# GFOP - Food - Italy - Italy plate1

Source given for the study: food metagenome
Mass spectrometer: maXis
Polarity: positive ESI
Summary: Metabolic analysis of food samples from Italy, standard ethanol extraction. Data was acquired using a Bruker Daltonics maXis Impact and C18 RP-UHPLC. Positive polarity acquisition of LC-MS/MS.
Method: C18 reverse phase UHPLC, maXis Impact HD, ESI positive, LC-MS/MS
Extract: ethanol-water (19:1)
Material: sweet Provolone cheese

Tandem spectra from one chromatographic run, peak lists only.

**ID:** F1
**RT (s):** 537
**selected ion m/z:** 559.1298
223.0704 ... 7%
224.0636 ... 7%
225.0411 ... 5%
226.0629 ... 5%
227.0412 ... 11%
283.0488 ... 5%
285.0145 ... 5%
287.0075 ... 4%
299.0591 ... 7%
300.0610 ... 8%
301.0572 ... 12%
356.0714 ... 6%
357.0636 ... 9%
559.1311 ... 100%

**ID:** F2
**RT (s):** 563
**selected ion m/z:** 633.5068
155.1425 ... 8%
355.2849 ... 5%
383.3169 ... 10%
405.2958 ... 6%
411.3462 ... 9%
439.3799 ... 16%
440.3759 ... 6%
461.3603 ... 6%
463.3654 ... 3%
467.4098 ... 3%
633.5084 ... 100%

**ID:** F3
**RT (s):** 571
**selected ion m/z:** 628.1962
73.0470 ... 7%
167.0542 ... 9%
223.0625 ... 65%
224.0626 ... 7%
225.0417 ... 22%
267.0016 ... 6%
281.0506 ... 13%
285.0092 ... 35%
286.0084 ... 11%
287.0044 ... 7%
299.0598 ... 53%
300.0620 ... 17%
301.0581 ... 8%
355.0682 ... 100%
355.2822 ... 8%
356.0687 ... 37%
357.0665 ... 22%
358.0665 ... 7%
359.0263 ... 23%
360.0268 ... 5%
361.0260 ... 6%
371.1005 ... 29%
372.1003 ... 10%
373.0820 ... 6%
383.3184 ... 8%
430.0904 ... 7%
439.3789 ... 19%
467.4091 ... 5%

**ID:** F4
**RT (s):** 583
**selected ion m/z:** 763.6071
184.0719 ... 53%
185.0753 ... 5%
393.2972 ... 100%
394.3011 ... 25%
395.3037 ... 3%
760.5853 ... 4%

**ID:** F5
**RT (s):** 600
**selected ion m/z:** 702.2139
149.0440 ... 8%
167.0565 ... 8%
184.0712 ... 96%
223.0615 ... 45%
224.0624 ... 8%
225.0409 ... 18%
281.0525 ... 12%
285.0096 ... 38%
286.0049 ... 7%
287.0091 ... 5%
297.0755 ... 12%
299.0610 ... 65%
300.0605 ... 18%
301.0577 ... 9%
341.0111 ... 10%
355.0693 ... 100%
356.0702 ... 41%
357.0659 ... 23%
359.0261 ... 45%
360.0254 ... 16%
361.0248 ... 8%
371.0992 ... 30%
372.1024 ... 12%
373.0966 ... 9%
429.0880 ... 19%
430.0885 ... 12%
445.1191 ... 6%
603.5312 ... 6%

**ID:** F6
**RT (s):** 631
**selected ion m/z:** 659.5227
355.2816 ... 13%
377.2656 ... 5%
378.2691 ... 3%
383.3134 ... 3%
409.3294 ... 7%
521.4554 ... 5%
549.4892 ... 5%
550.4993 ... 3%
571.4730 ... 5%
659.5246 ... 100%

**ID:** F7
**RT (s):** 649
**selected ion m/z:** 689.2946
243.1589 ... 6%
265.1402 ... 6%
271.1907 ... 4%
383.3109 ... 8%
405.2905 ... 4%
411.3447 ... 7%
433.3301 ... 4%
521.3814 ... 100%
522.3843 ... 39%
523.3923 ... 5%
547.4664 ... 4%
576.5126 ... 4%
633.5119 ... 4%
685.5320 ... 11%
686.4440 ... 6%
686.5397 ... 24%
687.5417 ... 11%

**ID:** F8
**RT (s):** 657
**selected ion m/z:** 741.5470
184.0735 ... 21%
573.4106 ... 6%
685.5397 ... 28%
686.5427 ... 10%
741.5499 ... 100%

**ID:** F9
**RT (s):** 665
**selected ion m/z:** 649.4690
241.2149 ... 13%
264.2719 ... 5%
293.2083 ... 5%
321.2413 ... 3%
327.2534 ... 4%
355.2758 ... 2%
409.2549 ... 38%
410.2570 ... 12%
449.2874 ... 9%
531.4014 ... 3%
646.4726 ... 7%
647.4879 ... 51%
649.4685 ... 100%

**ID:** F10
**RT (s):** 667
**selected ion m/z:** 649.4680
169.0461 ... 6%
183.1754 ... 3%
241.2155 ... 33%
242.2163 ... 5%
264.2682 ... 5%
293.2075 ... 4%
321.2379 ... 9%
327.2484 ... 3%
355.2831 ... 4%
383.3070 ... 2%
409.2546 ... 53%
410.2567 ... 10%
411.2622 ... 3%
421.2910 ... 2%
449.2855 ... 8%
450.2878 ... 3%
531.4113 ... 2%
559.4312 ... 2%
561.4494 ... 2%
646.4862 ... 2%
647.4867 ... 47%
649.4676 ... 100%

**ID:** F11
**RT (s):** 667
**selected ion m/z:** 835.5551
241.2142 ... 7%
356.1392 ... 2%
409.2562 ... 12%
449.2899 ... 11%
450.2908 ... 5%
595.3436 ... 20%
596.3445 ... 7%
635.3746 ... 5%
833.5933 ... 2%
835.5532 ... 100%

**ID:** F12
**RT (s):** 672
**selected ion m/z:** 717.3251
299.2278 ... 6%
327.2523 ... 4%
349.2280 ... 4%
411.3466 ... 17%
412.3537 ... 8%
433.3258 ... 7%
549.4119 ... 100%
550.4141 ... 31%
551.4168 ... 4%
629.5560 ... 4%
648.5231 ... 3%
659.5168 ... 8%
660.5193 ... 4%
661.5321 ... 4%
715.5114 ... 6%

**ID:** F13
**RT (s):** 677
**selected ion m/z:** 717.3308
271.1901 ... 7%
355.2788 ... 4%
411.3441 ... 5%
439.3787 ... 4%
549.4119 ... 100%
550.4162 ... 42%
551.4141 ... 4%
575.4236 ... 4%
647.5264 ... 6%

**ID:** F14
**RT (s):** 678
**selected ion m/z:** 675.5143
184.0733 ... 4%
265.1756 ... 4%
293.2057 ... 4%
319.2240 ... 16%
321.2417 ... 7%
355.2810 ... 9%
356.2962 ... 4%
377.2670 ... 5%
383.3086 ... 4%
445.2908 ... 9%
585.4415 ... 9%
586.4431 ... 6%
587.4655 ... 5%
673.5022 ... 100%
675.5148 ... 84%

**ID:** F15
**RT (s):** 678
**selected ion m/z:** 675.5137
291.1868 ... 4%
319.2268 ... 15%
320.2208 ... 5%
321.2399 ... 11%
355.2856 ... 13%
445.2936 ... 10%
447.2997 ... 5%
536.4388 ... 4%
585.4467 ... 7%
586.4496 ... 7%
587.4604 ... 4%
673.5002 ... 100%
675.5141 ... 98%

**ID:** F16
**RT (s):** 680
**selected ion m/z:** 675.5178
109.0996 ... 4%
184.0716 ... 8%
293.2103 ... 5%
319.2255 ... 11%
321.2340 ... 11%
355.2867 ... 13%
383.3156 ... 4%
445.2889 ... 3%
585.4493 ... 8%
587.4623 ... 6%
673.5040 ... 69%
675.5163 ... 100%

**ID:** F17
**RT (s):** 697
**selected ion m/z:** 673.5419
293.2072 ... 18%
321.2373 ... 10%
355.2877 ... 30%
369.2977 ... 11%
381.2931 ... 10%
383.3154 ... 35%
384.3148 ... 10%
409.3336 ... 10%
419.2819 ... 21%
421.2837 ... 13%
563.5020 ... 15%
565.4836 ... 16%
587.4639 ... 38%
613.4842 ... 11%
673.5423 ... 100%

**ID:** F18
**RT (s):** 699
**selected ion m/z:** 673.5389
265.1786 ... 7%
293.2066 ... 36%
294.2122 ... 8%
295.2237 ... 9%
321.2397 ... 16%
355.2882 ... 13%
369.3001 ... 16%
381.2982 ... 10%
383.3142 ... 30%
409.3338 ... 10%
411.3494 ... 8%
419.2776 ... 31%
421.3000 ... 18%
447.3073 ... 17%
449.3210 ... 6%
559.4371 ... 10%
563.5024 ... 9%
565.4847 ... 8%
585.4797 ... 7%
587.4636 ... 29%
588.4688 ... 13%
589.4793 ... 9%
673.5390 ... 100%

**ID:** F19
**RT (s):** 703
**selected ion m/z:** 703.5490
80.9477 ... 3%
293.2045 ... 5%
319.2204 ... 9%
321.2398 ... 5%
383.3149 ... 3%
409.3306 ... 3%
419.2780 ... 5%
421.2911 ... 4%
445.2938 ... 8%
577.4491 ... 8%
578.4535 ... 4%
613.4792 ... 7%
615.4918 ... 6%
700.5560 ... 4%
701.5341 ... 100%
703.5468 ... 98%

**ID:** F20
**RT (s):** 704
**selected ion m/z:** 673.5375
225.2116 ... 6%
293.2023 ... 7%
355.2761 ... 8%
369.3018 ... 12%
381.2932 ... 5%
383.3092 ... 11%
410.3340 ... 6%
411.3474 ... 6%
431.3147 ... 8%
563.5033 ... 9%
585.4922 ... 6%
587.4647 ... 7%
603.4588 ... 25%
604.4703 ... 9%
673.5395 ... 100%

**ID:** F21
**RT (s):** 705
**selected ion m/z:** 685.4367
685.4377 ... 100%
685.5403 ... 3%

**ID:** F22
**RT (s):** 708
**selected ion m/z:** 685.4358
685.4364 ... 100%

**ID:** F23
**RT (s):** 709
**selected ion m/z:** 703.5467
279.2303 ... 3%
293.2073 ... 5%
319.2256 ... 14%
321.2394 ... 6%
383.3152 ... 7%
405.2992 ... 3%
423.3114 ... 3%
445.2944 ... 6%
447.3107 ... 10%
577.4493 ... 9%
578.4401 ... 4%
613.4771 ... 6%
614.4814 ... 3%
700.5551 ... 6%
701.5312 ... 100%
703.5480 ... 95%

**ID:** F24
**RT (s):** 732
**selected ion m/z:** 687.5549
95.0861 ... 5%
383.3155 ... 11%
405.2936 ... 9%
465.3945 ... 5%
493.4267 ... 11%
515.4073 ... 12%
685.4357 ... 60%
687.5559 ... 100%
